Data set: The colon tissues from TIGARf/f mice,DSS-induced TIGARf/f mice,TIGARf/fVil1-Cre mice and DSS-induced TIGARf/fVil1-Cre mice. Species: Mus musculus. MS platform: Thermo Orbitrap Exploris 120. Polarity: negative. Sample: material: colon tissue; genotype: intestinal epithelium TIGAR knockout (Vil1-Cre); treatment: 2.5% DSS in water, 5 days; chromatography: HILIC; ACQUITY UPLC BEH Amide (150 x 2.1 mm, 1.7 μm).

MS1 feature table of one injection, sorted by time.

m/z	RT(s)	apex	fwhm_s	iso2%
278.9671	133	1.7e5	4	-
286.9820	133	6.7e5	5	-
199.8499	133	4.2e5	29	-
261.0032	133	3.1e5	4	-
339.9853	133	3.0e5	4	-
144.8664	133	2.6e5	31	-
249.8918	133	2.5e5	30	-
283.9143	133	2.0e5	7	-
290.9543	133	1.5e5	5	-
190.8592	133	3.5e5	51	-
197.9064	133	3.2e5	35	-
288.9769	133	2.6e5	4	-
201.8478	133	2.2e5	24	-
271.9837	133	1.7e5	5	-
247.8922	133	9.4e5	35	-
120.9755	133	4.1e5	3	-
361.9673	133	3.2e5	4	-
168.9787	133	3.1e5	5	-
165.8374	133	2.6e5	50	-
146.8634	133	2.2e5	8	-
203.0816	133	1.7e5	15	-
246.8950	134	3.1e5	14	-
192.8563	134	2.5e5	53	-
300.9490	134	1.8e5	4	-
228.9563	134	1.8e5	5	-
309.9616	134	4.7e5	5	-
266.9158	134	3.3e5	5	-
213.1496	134	2.8e5	5	-
197.8522	134	7.4e5	31	-
119.9470	135	4.2e5	2	-
119.9834	135	2.0e5	3	-
455.3162	136	3.0e5	5	-
163.8403	137	2.4e5	47	-
339.0874	137	2.1e5	3	-
413.0205	137	1.6e5	3	-
332.0591	137	3.3e5	4	-
356.1028	137	9.3e5	4	-
149.0608	137	7.4e5	8	-
195.9335	137	1.7e5	23	-
231.0640	137	3.0e5	8	-
